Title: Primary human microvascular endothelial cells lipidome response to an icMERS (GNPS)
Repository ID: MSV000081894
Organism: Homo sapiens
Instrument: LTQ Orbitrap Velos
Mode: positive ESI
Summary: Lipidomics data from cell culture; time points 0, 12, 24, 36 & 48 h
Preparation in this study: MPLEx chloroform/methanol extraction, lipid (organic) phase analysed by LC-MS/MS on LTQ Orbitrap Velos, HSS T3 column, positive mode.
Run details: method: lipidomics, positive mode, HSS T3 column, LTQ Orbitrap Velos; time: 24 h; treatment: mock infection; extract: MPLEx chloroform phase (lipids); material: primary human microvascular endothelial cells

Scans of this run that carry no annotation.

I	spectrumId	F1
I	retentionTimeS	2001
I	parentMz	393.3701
          mz Relative (%)
-------------------------
     375.350          100
     335.370           68
     376.280           64
     281.243           35
     151.078           25
     149.039           24
     150.028           22
     280.191           21
     113.116           12
     337.375           12

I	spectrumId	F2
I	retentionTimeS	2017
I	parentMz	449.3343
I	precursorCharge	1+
          mz Relative (%)
-------------------------
     431.412          100
     123.152           12
     432.301            9
     391.419            8
     389.434            7
     419.440            7
     413.380            7
     393.341            6
     109.015            6
     403.464            6

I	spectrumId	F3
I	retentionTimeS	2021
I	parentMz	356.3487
          mz Relative (%)
-------------------------
     356.354          100
     338.340           74
     328.356           13
     310.345           10
     314.340            8
     212.236            7
     326.340            7
     184.205            6
     296.329            6
     284.330            5

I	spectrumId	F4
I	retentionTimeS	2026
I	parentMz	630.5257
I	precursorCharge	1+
          mz Relative (%)
-------------------------
     518.426          100
     519.398           14
     517.484           12
     476.443           12
     475.398            7

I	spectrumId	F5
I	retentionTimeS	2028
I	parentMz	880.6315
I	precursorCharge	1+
          mz Relative (%)
-------------------------
     227.154          100
     863.651           18
     255.189            6
     487.310            5

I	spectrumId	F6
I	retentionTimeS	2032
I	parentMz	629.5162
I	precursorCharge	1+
          mz Relative (%)
-------------------------
     629.519          100
     517.394           42
     431.334           23
     543.458           10
     475.397            7
     487.396            3
     461.332            3
     614.495            2
     363.272            2

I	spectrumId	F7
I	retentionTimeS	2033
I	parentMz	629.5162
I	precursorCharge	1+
          mz Relative (%)
-------------------------
     517.425          100
     431.343           19
     518.384           17
     543.489           15
     487.416            7
     475.432            5
     461.305            5

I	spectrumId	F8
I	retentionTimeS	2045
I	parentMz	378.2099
          mz Relative (%)
-------------------------
     360.325          100
     336.356           50
      95.085           49
     349.979           42
     101.108           41
     141.841           41
     125.954           38
     343.077           35

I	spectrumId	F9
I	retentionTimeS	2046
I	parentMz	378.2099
          mz Relative (%)
-------------------------
     360.328          100
     361.310           34
     322.375           15
      99.139           13
     252.263           12
      97.133           11
     141.093            9
     165.208            8
     266.306            6
     333.307            6

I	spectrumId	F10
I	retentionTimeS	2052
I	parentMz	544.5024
          mz Relative (%)
-------------------------
     432.395          100
     405.364           49
     489.382           14
     433.350           13
     431.364           10
     488.365            8
     140.115            7
     527.485            7
     501.357            6
     526.516            6

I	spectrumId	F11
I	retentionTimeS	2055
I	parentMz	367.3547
          mz Relative (%)
-------------------------
     367.350          100
     123.116           21
     109.100           20
      97.100           16
     111.116           14
     349.345           13
      95.085           12
     137.132           11
     149.132           11
     151.147           10

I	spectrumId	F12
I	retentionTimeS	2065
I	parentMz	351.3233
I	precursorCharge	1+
          mz Relative (%)
-------------------------
     137.132          100
     183.137           83
     109.100           78
     123.116           76
      95.085           66
     333.313           64
     351.321           63
     151.147           45
     141.090           35
     113.059           35

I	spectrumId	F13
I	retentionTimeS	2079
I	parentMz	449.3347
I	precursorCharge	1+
          mz Relative (%)
-------------------------
     431.403          100
     413.423           10
     393.350            7
     389.462            7
     432.351            6
     391.329            6
     375.424            5
     403.405            5
     191.181            4
     419.466            4

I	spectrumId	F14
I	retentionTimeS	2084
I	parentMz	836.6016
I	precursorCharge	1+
          mz Relative (%)
-------------------------
     227.199          100
     651.633           58
     819.699           21
     819.021            6
     487.378            5

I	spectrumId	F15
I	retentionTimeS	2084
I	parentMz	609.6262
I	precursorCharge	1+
          mz Relative (%)
-------------------------
     553.304          100
     355.069           68
     497.236           62
     439.201           58
     535.295           57
     227.199           52
     479.232           46
     495.260           40
     283.262           37
     255.231           31

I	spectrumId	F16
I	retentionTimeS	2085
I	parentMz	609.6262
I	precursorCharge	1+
          mz Relative (%)
-------------------------
     312.305          100
     355.024           20
     553.318           16
     592.427           11
     591.579           10
     298.344            9
     554.313            6
     597.990            6
     283.275            5
     551.433            5

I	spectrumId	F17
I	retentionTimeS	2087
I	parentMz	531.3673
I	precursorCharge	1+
          mz Relative (%)
-------------------------
     475.321          100
     513.393           75
     486.357           13
     474.656           12
     473.560            7
     457.316            6
     419.372            5
     514.328            5
     471.532            4

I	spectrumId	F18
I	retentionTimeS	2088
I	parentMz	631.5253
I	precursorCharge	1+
          mz Relative (%)
-------------------------
     631.528          100
     518.398           15
     519.401           14
     432.337            6
     476.401            6
     433.340            4
     477.403            3
     545.465            3
     431.335            2
     475.397            2

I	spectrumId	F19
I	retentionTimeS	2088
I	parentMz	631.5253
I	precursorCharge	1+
          mz Relative (%)
-------------------------
     518.471          100
     519.386           63
     517.496           16
     631.525           15
     432.348           13
     544.466           10
     545.463            9
     433.324            7
     476.419            6
     431.351            6

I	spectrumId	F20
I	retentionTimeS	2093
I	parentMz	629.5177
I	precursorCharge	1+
          mz Relative (%)
-------------------------
     629.519          100
     517.395           42
     431.334           22
     543.459            9
     475.397            7
     461.332            3
     487.396            3
     614.496            2
     363.272            2

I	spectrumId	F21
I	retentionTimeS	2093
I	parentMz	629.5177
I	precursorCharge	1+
          mz Relative (%)
-------------------------
     517.446          100
     431.396           18
     543.529           14
     487.466            7
     461.365            5

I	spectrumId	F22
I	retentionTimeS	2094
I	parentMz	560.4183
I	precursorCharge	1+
          mz Relative (%)
-------------------------
     473.308          100
     543.485           61
     542.584           47
     504.380           24
     515.364           22
     503.482           15
     541.823           12
     514.496           10
     502.486            9
     475.703            8

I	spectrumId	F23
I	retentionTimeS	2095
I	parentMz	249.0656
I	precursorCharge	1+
          mz Relative (%)
-------------------------
     231.273          100
     165.120           22
     193.194           20
     203.187           18
     149.073           16
     189.158           13
     179.229           12
     232.034           11
     175.068           11
     239.873           10

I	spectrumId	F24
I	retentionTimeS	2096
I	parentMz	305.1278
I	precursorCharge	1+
          mz Relative (%)
-------------------------
     249.075          100

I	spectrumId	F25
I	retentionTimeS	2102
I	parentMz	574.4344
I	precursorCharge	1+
          mz Relative (%)
-------------------------
     529.319          100
     556.560           97
     557.537           89
     516.501           53
     539.353           41
     518.541           36
     473.429           32
     515.473           30
     517.579           27
     462.498           26

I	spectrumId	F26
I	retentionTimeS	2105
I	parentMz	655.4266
          mz Relative (%)
-------------------------
     543.398          100
     133.101           38
     599.239           32
     569.637           29
     315.163           27
     234.090           26
     642.256           25
      95.085           25
     121.130           25
     545.584           25

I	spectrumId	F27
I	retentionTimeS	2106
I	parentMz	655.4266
          mz Relative (%)
-------------------------
     638.248          100
     543.519           75
     637.596           45
     597.611           27
     599.147           23
     529.392           20
     592.621           13
     369.334           13
     581.234           10
     610.539           10

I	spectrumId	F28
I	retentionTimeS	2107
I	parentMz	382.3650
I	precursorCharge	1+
          mz Relative (%)
-------------------------
     382.370          100
     354.371           94
     323.329           92
     282.314           35
     364.327           31
     322.345           31
     340.355           14
     312.324           13
     352.356            9
     284.293            7

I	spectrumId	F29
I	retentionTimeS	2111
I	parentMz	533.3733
          mz Relative (%)
-------------------------
     515.434          100
     475.489           22
     474.323           22
     516.394           16
     473.404           16
     497.454           11
     488.425            6
     477.337            5
     487.500            5

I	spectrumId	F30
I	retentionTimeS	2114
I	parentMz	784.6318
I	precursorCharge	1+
          mz Relative (%)
-------------------------
     361.191          100
     417.253           88
     184.072           78
     207.997           67
     312.324           65
     473.317           23
     577.518           20
     120.966           13
     599.497            9

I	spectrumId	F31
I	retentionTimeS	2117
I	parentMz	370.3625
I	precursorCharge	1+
          mz Relative (%)
-------------------------
     352.369          100
     335.352           17
     353.293           13
     314.234            8
     334.335            7

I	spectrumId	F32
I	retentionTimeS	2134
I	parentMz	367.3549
          mz Relative (%)
-------------------------
     367.352          100
     109.100           19
     123.116           18
      97.100           16
     111.116           13
     149.132           13
      95.085           12
     151.147            9
     137.132            9
     309.314            9

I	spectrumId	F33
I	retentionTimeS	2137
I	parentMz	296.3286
          mz Relative (%)
-------------------------
     296.329          100
     279.252           12
     278.250           10
     226.234            2
     178.965            2
     152.083            1
     184.212            1
     222.247            1
     240.218            1
     237.240            1

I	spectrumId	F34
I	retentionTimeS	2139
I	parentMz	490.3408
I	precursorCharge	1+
          mz Relative (%)
-------------------------
     378.189          100
     377.185           39
     434.251           33
     322.127           16
     321.122           13
     378.298            5

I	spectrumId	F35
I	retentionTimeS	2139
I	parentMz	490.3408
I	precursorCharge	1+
          mz Relative (%)
-------------------------
     434.327          100
     473.435           35
     472.479           21
     433.223           21
     378.339           11
     455.327            5
     377.403            4

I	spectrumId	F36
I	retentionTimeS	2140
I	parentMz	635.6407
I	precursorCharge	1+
          mz Relative (%)
-------------------------
     523.258          100
     579.320           50
     467.195            9

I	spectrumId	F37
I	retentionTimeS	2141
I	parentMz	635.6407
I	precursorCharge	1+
          mz Relative (%)
-------------------------
     338.363          100
     579.380           44
     298.309            9
     580.427            9
     618.597            8
     617.636            7
     523.294            5

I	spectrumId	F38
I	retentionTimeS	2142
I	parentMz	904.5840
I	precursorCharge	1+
          mz Relative (%)
-------------------------
     887.898          100
     283.233           56
     886.826           52
     874.444           42
     227.217           32
     287.004           28
     875.213           25
     819.674           23
     567.171           20
     820.718           20

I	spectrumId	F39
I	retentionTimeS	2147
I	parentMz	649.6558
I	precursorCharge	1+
          mz Relative (%)
-------------------------
     312.349          100
     338.382           40
     631.599            8
     589.589            5
     593.595            5
     632.622            5
     184.065            4

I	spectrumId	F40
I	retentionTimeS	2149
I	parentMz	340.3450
          mz Relative (%)
-------------------------
     323.403          100
     305.375           42

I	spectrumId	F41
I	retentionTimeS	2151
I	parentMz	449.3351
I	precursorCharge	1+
          mz Relative (%)
-------------------------
     431.405          100
     432.396            9
     123.162            9
     419.412            9
     413.402            9
     389.430            8
     391.467            6
     393.399            6
     151.195            5
     165.125            5

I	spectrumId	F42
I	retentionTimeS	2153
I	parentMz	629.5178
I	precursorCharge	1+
          mz Relative (%)
-------------------------
     629.519          100
     517.395           43
     431.334           23
     543.459            9
     475.397            7
     461.332            3
     487.396            3
     363.272            2
     614.497            2

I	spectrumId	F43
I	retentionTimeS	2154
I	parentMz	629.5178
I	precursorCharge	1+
          mz Relative (%)
-------------------------
     517.446          100
     431.390           18
     543.500           15
     487.432            8
     461.373            5

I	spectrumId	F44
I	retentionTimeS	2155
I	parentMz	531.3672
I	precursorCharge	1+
          mz Relative (%)
-------------------------
     513.469          100
     475.398           48
     486.424           24
     473.502           21
     457.421           12
     495.378           11
     474.364            9
     514.427            8
     459.534            8
     471.476            6

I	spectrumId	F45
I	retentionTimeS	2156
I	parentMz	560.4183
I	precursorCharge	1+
          mz Relative (%)
-------------------------
     542.504          100
     473.354           99
     543.447           57
     504.401           20
     515.377           20
     541.500           17
     514.562           15
     502.587           14
     475.745           13
     505.259           13

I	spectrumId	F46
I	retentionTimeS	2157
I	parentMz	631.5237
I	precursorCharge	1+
          mz Relative (%)
-------------------------
     631.525          100
     518.397           21
     519.400           20
     432.337           11
     433.340            6
     476.400            6
     545.464            4
     431.334            4
     517.394            4
     477.403            3

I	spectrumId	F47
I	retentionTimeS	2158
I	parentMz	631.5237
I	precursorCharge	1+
          mz Relative (%)
-------------------------
     518.481          100
     519.398           57
     517.494           21
     432.376           18
     544.487           12
     545.469           10
     488.395            7
     433.373            7
     431.354            6
     476.416            4

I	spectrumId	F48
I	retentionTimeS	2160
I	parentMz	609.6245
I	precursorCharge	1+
          mz Relative (%)
-------------------------
     312.324          100
     553.303           63
     298.309           26
     479.232           22
     439.201           21
     591.350           20
     495.260           18
     535.292           17
     497.237           17
     355.069           10

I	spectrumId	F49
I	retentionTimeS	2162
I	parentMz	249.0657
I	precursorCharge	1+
          mz Relative (%)
-------------------------
     231.235          100
     193.148           26
     149.095           25
     137.061           22
     207.208           18
     165.184           17
     203.190           15
     191.166           15
     163.177           14
     132.178           12

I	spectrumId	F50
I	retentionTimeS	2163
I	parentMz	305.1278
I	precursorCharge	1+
          mz Relative (%)
-------------------------
     249.084          100
     287.268            4

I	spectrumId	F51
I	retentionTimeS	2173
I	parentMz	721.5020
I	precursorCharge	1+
          mz Relative (%)
-------------------------
     663.546          100
     703.673           88
     661.656           69
     704.469           40
     665.502           36
     662.522           34
     184.098           29
     702.856           27
     533.576           25
     660.595           24

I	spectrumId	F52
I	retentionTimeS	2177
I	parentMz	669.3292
          mz Relative (%)
-------------------------
     652.471          100
     295.207           48
     651.531           45
     610.508           27
     340.120           18
     660.421           12
     613.502            8
     611.457            8
     277.312            7
     634.528            6

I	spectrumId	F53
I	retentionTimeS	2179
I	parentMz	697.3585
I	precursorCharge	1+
          mz Relative (%)
-------------------------
     680.398          100
     323.367           59
     679.521           58
     637.447           24
     339.913           15
     305.295           13
     610.416           11
     638.559           11
     585.271           10
     639.582            9

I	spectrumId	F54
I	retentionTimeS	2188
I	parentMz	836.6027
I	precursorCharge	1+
          mz Relative (%)
-------------------------
     227.133          100
     651.574           39
     819.645           21
     487.425            4

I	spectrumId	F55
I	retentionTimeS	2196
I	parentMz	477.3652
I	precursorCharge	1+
          mz Relative (%)
-------------------------
     459.438          100
     421.384           21
     460.330           15
     151.165           10
     441.482            9
     300.351            9
     431.490            6
     420.357            6
     137.114            5
     109.077            4

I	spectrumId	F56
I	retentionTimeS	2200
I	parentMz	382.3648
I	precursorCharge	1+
          mz Relative (%)
-------------------------
     323.329          100
     382.369           61
     322.345           30
     354.371           29
     284.329           24
     364.356           18
     114.091            5
     352.356            4
      99.043            4

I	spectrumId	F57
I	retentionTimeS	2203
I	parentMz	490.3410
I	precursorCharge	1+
          mz Relative (%)
-------------------------
     378.188          100
     377.185           36
     434.250           31
     322.126           17
     321.121           10
     433.247            8

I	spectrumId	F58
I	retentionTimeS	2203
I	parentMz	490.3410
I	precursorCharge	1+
          mz Relative (%)
-------------------------
     434.237          100
     433.421           24
     472.459           17
     473.375           15
     378.193            6

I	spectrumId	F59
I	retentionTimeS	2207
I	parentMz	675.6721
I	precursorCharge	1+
          mz Relative (%)
-------------------------
     184.072          100
     185.076           27
     563.288           15
     545.282           13
     186.076           12
     619.360           11
     563.211            8
     598.093            6
     302.129            6
     321.311            6

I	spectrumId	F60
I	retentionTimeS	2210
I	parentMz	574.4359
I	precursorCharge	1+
          mz Relative (%)
-------------------------
     227.176          100
     255.205           96
     556.557           87
     256.220           46
     557.540           36
     228.253           34
     516.504           28
     565.357           26
     518.665           25
     529.471           24

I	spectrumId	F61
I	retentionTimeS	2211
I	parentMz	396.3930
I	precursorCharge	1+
          mz Relative (%)
-------------------------
     378.391          100
     354.309           42
     323.345           33
     368.376           27
     298.234           16
     379.308           14
     360.379           14
     350.260            8
     284.307            8
     154.190            7

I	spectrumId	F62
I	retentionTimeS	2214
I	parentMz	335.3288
          mz Relative (%)
-------------------------
     317.362          100
     167.126           35
     191.152           32
     123.105           18
     109.139           15
     125.101           14
      85.115           12
      97.103           12
     233.295           10
     149.172           10

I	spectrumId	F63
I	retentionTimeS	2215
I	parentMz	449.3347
          mz Relative (%)
-------------------------
     431.352          100
     419.421           13
     391.333           11
     123.150            9
     413.401            9
     432.238            7
     151.160            6
     393.358            5

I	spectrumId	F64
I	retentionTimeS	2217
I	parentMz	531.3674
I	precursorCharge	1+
          mz Relative (%)
-------------------------
     475.281          100
     513.447           87
     486.387           24
     473.386           22
     459.404            8
     405.349            8
     514.435            6
     495.740            6
     419.499            6
     151.193            4

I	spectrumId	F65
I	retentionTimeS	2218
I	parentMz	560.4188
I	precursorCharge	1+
          mz Relative (%)
-------------------------
     473.255          100
     542.494           55
     476.189           38
     543.349           34
     515.472           25
     502.331           22
     541.473           21
     504.387           12
     420.357           10
     227.202            8

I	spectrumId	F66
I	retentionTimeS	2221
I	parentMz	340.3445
          mz Relative (%)
-------------------------
     323.386          100
     305.362           45
     322.371           13
     304.353            7
     284.311            5
     270.287            4

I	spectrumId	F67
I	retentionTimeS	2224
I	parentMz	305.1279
          mz Relative (%)
-------------------------
     249.089          100

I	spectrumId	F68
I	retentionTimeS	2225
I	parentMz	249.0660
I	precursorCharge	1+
          mz Relative (%)
-------------------------
     193.178          100
     176.185           71
     203.128           59
     123.128           57
     165.202           55
     189.185           42
     207.122           41
     151.156           34
      95.062           29
     187.186           28

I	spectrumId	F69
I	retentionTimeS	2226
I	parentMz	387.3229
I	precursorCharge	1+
          mz Relative (%)
-------------------------
     201.122          100
     370.343           45
     369.304           31
     173.096           11
     219.216            8
     202.133            6
     331.258            5

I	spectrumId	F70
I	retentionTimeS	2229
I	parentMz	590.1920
          mz Relative (%)
-------------------------
     573.445          100
     572.508           58
     545.104           29
     571.609           19
     532.451           12
     531.504           11
     555.530            9
     529.479            8
     530.490            7
     534.355            6

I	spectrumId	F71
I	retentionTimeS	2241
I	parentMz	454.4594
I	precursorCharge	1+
          mz Relative (%)
-------------------------
     437.349          100
     436.465           30
     422.399            8
     419.404            6
     409.462            6

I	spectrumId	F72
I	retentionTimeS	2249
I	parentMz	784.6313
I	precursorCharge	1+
          mz Relative (%)
-------------------------
     361.190          100
     417.253           94
     184.072           51
     207.997           40
     473.315           26
     577.516           13
     599.500            6
     120.966            6
     312.324            4
     305.126            4

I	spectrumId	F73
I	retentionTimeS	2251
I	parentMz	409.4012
          mz Relative (%)
-------------------------
     123.116          100
     109.100           93
     111.116           68
     151.147           62
      97.100           56
     137.132           51
      95.085           46
     125.132           33
     165.163           26
     391.392           23

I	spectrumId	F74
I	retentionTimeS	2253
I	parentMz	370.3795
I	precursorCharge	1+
          mz Relative (%)
-------------------------
     352.362          100
     314.230           11
     355.063           10
     353.363           10
     335.368            8
     325.329            7
     296.328            6
     342.373            5
     310.333            5

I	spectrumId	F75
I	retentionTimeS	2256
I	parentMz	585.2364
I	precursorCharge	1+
          mz Relative (%)
-------------------------
     568.140          100
     211.205           18
     340.020           12
     566.958            4

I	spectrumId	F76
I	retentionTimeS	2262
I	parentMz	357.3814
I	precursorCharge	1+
          mz Relative (%)
-------------------------
     339.349          100
     340.399           37
     300.707           21
     273.315           19
     299.191           11
     283.284           10
     247.255           10
     217.273           10
     311.153            9
     189.134            9

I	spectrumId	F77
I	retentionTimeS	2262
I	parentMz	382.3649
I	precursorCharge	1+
          mz Relative (%)
-------------------------
     323.329          100
     382.370           81
     354.371           34
     284.330           32
     364.356           29
     340.355           11
     114.091            6
      99.043            5
      97.100            5

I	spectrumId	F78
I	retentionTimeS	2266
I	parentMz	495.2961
          mz Relative (%)
-------------------------
     448.402          100
     477.449           88
     439.268           43
     478.517           42
     435.339           11
     309.358            9
     476.493            8
     449.270            8
     459.563            8
     437.329            8

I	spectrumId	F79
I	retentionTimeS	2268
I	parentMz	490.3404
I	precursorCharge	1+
          mz Relative (%)
-------------------------
     378.189          100
     377.186           37
     434.250           28
     322.125           15
     321.123           11
      95.086            5
     109.100            4
     336.363            4

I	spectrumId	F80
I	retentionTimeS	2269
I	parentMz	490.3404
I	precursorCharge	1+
          mz Relative (%)
-------------------------
     434.354          100
     433.301           20
     472.438           19
     473.346           13
     378.166            6

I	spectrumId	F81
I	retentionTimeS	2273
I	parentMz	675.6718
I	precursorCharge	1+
          mz Relative (%)
-------------------------
     184.072          100
     185.076           27
     186.076            9
     619.348            6
     545.285            6
     563.290            6
     563.204            4
     536.635            4
     350.358            4

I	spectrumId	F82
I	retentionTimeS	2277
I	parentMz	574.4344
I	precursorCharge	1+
          mz Relative (%)
-------------------------
     556.459          100
     557.401           60
     516.348           57
     518.309           40
     555.512           38
     529.411           29
     539.361           28
     473.409           28
     517.361           25
     519.082           22

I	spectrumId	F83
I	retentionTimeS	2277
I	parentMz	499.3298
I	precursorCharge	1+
          mz Relative (%)
-------------------------
     443.268          100
     387.206           16
     499.330           16

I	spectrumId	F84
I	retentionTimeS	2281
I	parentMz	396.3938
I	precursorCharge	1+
          mz Relative (%)
-------------------------
     378.381          100
     323.282           56
     379.317           26
     360.356           22
     268.241           12
     352.405           11
     350.426           10
     324.361            9
     340.332            9
     109.102            7

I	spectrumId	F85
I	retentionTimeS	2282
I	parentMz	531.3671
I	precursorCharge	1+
          mz Relative (%)
-------------------------
     475.367          100
     459.353           60
     399.168           48
     473.369           45
     489.575           43
     403.235           27
     337.697           24
     227.205           24
     418.476           23
     379.403           22

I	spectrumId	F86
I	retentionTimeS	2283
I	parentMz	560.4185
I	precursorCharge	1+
          mz Relative (%)
-------------------------
     473.300          100
     542.557           34
     543.479           20
     541.843           19
     515.316           16
     502.699            8
     447.420            6
     476.307            6
     504.476            6
     525.451            6

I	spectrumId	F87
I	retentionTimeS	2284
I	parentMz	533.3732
          mz Relative (%)
-------------------------
     474.318          100
     418.256           86
     473.430           84
     459.416           51
     196.168           35
     109.100           32
     475.450           31
     515.436           27
     491.480           26
     417.257           23

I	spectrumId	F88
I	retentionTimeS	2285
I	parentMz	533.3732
          mz Relative (%)
-------------------------
     515.469          100
     473.443           95
     474.413           71
     475.526           21
     459.441           13
     516.396           11
     497.475            9
     524.837            6
     477.424            5
     501.687            4

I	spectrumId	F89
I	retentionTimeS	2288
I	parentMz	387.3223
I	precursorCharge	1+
          mz Relative (%)
-------------------------
     201.134          100
     370.446           12
     331.157           10
     173.170            9
     369.367            9
     219.132            9

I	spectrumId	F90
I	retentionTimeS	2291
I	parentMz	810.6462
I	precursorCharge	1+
          mz Relative (%)
-------------------------
     473.330          100
     625.604           24
     499.379           16
     417.248           13
     207.996            4
     723.582            4

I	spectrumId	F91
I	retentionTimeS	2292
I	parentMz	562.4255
          mz Relative (%)
-------------------------
     544.502          100
     467.061           72
     545.398           43
     504.504           16
     516.782           15
     407.172           14
     329.086           13
     475.368           12
     507.390           11
     543.456           11

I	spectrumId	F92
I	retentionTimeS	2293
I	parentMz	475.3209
          mz Relative (%)
-------------------------
     419.259          100
     363.197           93
     362.194           59
     475.323           32
     418.257           31
     361.191            8

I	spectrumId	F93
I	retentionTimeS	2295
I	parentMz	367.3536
          mz Relative (%)
-------------------------
     367.352          100
     109.100           44
     123.116           40
      97.100           26
     111.116           25
     349.346           23
      95.085           23
     149.132           20
     137.132           16
     125.132           15

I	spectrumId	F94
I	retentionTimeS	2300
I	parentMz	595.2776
          mz Relative (%)
-------------------------
     578.289          100
     577.599           31
     239.228           28
     322.008           28
     539.361           19
     576.359            7

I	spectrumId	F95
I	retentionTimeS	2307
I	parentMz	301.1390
          mz Relative (%)
-------------------------
     301.139          100
     282.314            4
     240.231            3
     245.078            1
     241.002            1
     173.792            1
     274.939            1
     161.098            1

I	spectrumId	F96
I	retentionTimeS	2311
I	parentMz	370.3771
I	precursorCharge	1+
          mz Relative (%)
-------------------------
     352.356          100
     314.186           41
     325.327           13
     284.330            8
     324.325            7
     310.308            6
     342.373            5
     340.356            5
     355.225            5

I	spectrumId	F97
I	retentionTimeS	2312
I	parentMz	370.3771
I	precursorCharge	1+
          mz Relative (%)
-------------------------
     352.400          100
     314.240           28
     353.348           10
     342.374            9
     355.068            6
     310.340            6
     315.240            5

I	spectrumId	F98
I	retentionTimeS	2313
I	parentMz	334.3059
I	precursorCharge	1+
          mz Relative (%)
-------------------------
     334.307          100
     278.092           14
     316.299            3
     202.061            3
     123.080            2
      97.099            2
     317.671            2
     315.272            2
     259.162            2
     323.957            1

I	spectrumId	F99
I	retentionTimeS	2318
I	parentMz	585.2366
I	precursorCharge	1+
          mz Relative (%)
-------------------------
     568.093          100
     211.156           21
     339.957           14
     566.787            6

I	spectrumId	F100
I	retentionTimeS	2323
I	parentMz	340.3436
          mz Relative (%)
-------------------------
     323.349          100
     305.322           44
     322.320           13
     304.322            8
     284.325            6
